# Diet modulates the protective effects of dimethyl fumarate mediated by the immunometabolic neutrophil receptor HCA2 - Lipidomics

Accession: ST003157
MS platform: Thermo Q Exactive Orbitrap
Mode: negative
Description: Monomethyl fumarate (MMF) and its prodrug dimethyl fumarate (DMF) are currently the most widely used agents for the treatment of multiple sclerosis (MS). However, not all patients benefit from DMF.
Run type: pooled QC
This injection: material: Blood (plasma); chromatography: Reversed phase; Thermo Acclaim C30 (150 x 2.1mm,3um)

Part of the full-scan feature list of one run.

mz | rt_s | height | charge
866.633 | 746 | 1.1e5 | 1
726.549 | 746 | 4.4e4 | 1
1248.539 | 746 | 2.8e4 | -
818.536 | 748 | 3.5e5 | 1
1684.858 | 748 | 2.1e5 | 1
886.524 | 748 | 1.3e5 | 1
954.511 | 748 | 1.2e5 | 1
1116.562 | 748 | 1.1e5 | 1
1515.890 | 748 | 1.1e5 | -
870.552 | 748 | 9.9e4 | 1
814.601 | 748 | 8.8e4 | 1
1752.844 | 748 | 8.3e4 | 1
976.591 | 748 | 8.2e4 | 1
1184.551 | 748 | 8.1e4 | 1
1022.500 | 748 | 7.4e4 | 1
1522.905 | 748 | 6.2e4 | 1
677.519 | 748 | 6.2e4 | 1
898.924 | 748 | 6.1e4 | 2
932.917 | 748 | 5.4e4 | 2
1252.537 | 748 | 5.1e4 | 1
966.913 | 748 | 4.7e4 | 2
938.539 | 748 | 4.7e4 | 1
1090.486 | 748 | 4.5e4 | -
311.203 | 748 | 4.0e4 | -
1320.526 | 748 | 3.9e4 | 1
1820.831 | 748 | 3.7e4 | 1
1180.551 | 748 | 3.6e4 | -
950.614 | 751 | 3.2e5 | 1
784.589 | 751 | 2.7e5 | 1
980.586 | 751 | 2.4e5 | 1
1481.393 | 751 | 1.9e5 | 1
1048.575 | 751 | 1.5e5 | 1
908.604 | 751 | 1.4e5 | 1
1018.604 | 751 | 1.4e5 | 1
822.605 | 751 | 1.4e5 | 1
1515.387 | 751 | 1.3e5 | 1
1549.382 | 751 | 1.3e5 | 1
780.595 | 751 | 1.1e5 | 1
1583.375 | 751 | 8.8e4 | 1
378.155 | 751 | 8.8e4 | -
